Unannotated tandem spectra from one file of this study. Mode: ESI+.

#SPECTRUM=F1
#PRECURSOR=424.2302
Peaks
173.081  100.0;
85.101  97.1;
234.075  50.0;
155.070  45.0;
59.061  39.3

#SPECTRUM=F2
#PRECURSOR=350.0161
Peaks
190.051  100.0;
147.009  24.4;
216.030  20.5;
186.031  18.0;
99.092  13.3;
262.035  13.3;
198.031  10.0;
190.014  10.0;
170.024  9.2;
218.045  7.5

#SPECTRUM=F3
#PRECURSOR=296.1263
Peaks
175.105  100.0;
202.880  59.1;
296.129  51.1;
210.913  46.0;
222.086  38.2;
210.012  34.6;
224.165  30.9;
213.823  28.1;
294.179  16.0;
264.045  15.7

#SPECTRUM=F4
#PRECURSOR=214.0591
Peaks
59.073  100.0;
95.085  99.8;
195.995  82.1;
168.113  32.8;
167.974  28.8;
71.049  26.2

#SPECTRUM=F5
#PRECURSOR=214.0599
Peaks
114.980  100.0;
132.990  33.7;
132.007  18.7;
142.063  8.0;
133.101  6.5;
123.080  6.0;
143.994  5.4

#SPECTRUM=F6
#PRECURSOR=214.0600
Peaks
114.980  100.0;
132.991  40.2;
132.007  27.5;
173.033  5.9;
156.006  4.5;
67.054  4.1

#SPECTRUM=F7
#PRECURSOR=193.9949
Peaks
180.121  100.0

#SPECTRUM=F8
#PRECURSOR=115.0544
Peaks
115.054  100.0;
97.065  1.1;
71.049  0.6

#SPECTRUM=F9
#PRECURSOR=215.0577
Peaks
133.988  100.0;
115.978  92.6;
74.096  51.6;
157.005  20.8;
133.004  19.6;
114.980  10.3;
143.073  8.4;
132.990  7.1;
59.990  6.8;
88.021  6.5

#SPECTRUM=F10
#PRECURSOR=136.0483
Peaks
93.074  100.0;
68.050  64.9;
118.088  63.7;
118.065  42.0

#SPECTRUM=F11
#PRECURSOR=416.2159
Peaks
119.085  100.0;
120.089  56.9;
133.065  6.3;
91.054  4.2;
67.924  4.1

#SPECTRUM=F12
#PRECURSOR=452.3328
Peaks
89.059  100.0;
78.034  66.2;
352.273  64.2;
95.060  57.6;
73.028  56.7;
118.086  46.1;
237.926  43.6;
101.095  43.0;
59.060  41.3;
88.021  38.2

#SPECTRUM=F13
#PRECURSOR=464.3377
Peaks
435.238  100.0;
334.170  95.2;
92.049  68.7;
136.083  68.7;
349.211  56.7;
430.345  56.6;
285.124  48.9;
149.096  43.5;
59.060  43.5;
89.061  41.1

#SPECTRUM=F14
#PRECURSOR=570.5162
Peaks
112.896  100.0;
366.206  48.2;
234.808  41.6;
81.070  27.1

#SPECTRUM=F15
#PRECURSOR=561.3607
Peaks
59.060  100.0;
291.243  31.9;
381.071  10.4

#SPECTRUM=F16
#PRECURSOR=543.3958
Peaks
511.430  100.0;
107.071  81.0;
135.080  78.8;
81.070  72.5;
253.979  63.7;
191.120  61.2;
173.133  53.1;
57.070  43.9;
123.118  37.4;
321.237  37.0

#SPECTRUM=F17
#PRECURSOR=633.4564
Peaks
633.455  100.0;
130.066  4.5;
131.084  3.8;
77.039  3.7;
59.060  3.0;
65.038  2.9;
135.082  2.6;
57.070  2.1;
177.112  1.9;
119.085  1.8

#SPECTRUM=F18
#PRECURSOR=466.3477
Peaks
324.326  100.0;
228.139  85.3;
227.142  78.3;
394.335  73.5;
232.075  47.1;
57.071  39.4;
153.037  39.3;
448.239  33.8;
103.040  33.0

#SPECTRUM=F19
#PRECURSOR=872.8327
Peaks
226.951  100.0;
90.977  76.4;
158.964  51.5;
58.065  14.4;
294.939  12.2;
362.926  9.3;
227.955  5.4;
95.060  4.2

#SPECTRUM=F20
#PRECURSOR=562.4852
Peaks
114.893  100.0;
112.896  94.5;
57.057  37.9;
192.820  20.3

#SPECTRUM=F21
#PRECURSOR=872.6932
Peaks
182.165  100.0;
492.066  88.4;
609.010  74.0;
497.026  69.9;
480.851  44.5;
218.046  42.5;
489.952  30.8

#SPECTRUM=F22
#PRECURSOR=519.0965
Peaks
169.061  100.0;
281.052  32.9;
73.047  24.7;
147.066  18.4;
274.989  16.7;
149.046  10.6

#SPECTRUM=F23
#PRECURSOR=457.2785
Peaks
457.280  100.0;
263.068  20.0;
321.117  18.6;
261.130  12.5

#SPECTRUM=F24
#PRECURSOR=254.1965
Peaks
210.055  100.0;
236.200  97.3;
212.958  85.1;
180.121  77.1;
123.100  74.8;
122.097  68.6;
178.163  60.3;
134.097  53.8;
107.085  42.8;
126.092  40.4

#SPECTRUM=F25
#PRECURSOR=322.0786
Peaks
281.052  100.0;
265.020  34.5;
299.062  21.2;
73.047  7.8;
283.030  7.6;
248.989  4.9

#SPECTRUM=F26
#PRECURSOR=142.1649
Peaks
142.164  100.0;
60.063  7.2;
70.065  7.0;
100.962  6.4;
124.112  6.0;
118.967  4.2;
128.962  2.5

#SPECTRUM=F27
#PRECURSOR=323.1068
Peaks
209.132  100.0;
267.205  10.6;
210.139  9.5;
250.170  8.6;
282.050  7.5;
227.173  7.3;
121.102  7.1;
96.091  7.1;
300.062  7.1;
174.136  6.8

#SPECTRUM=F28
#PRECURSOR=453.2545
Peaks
128.963  100.0

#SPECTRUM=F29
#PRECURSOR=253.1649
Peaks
59.050  100.0;
235.091  95.8;
191.090  81.3;
181.083  68.6;
217.159  61.7;
137.059  61.5;
97.102  48.2

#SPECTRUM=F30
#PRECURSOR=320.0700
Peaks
125.021  100.0;
184.094  67.3;
146.082  58.6;
185.133  55.1;
141.149  51.7;
290.219  43.9;
92.057  38.6;
215.125  33.7;
283.914  27.3
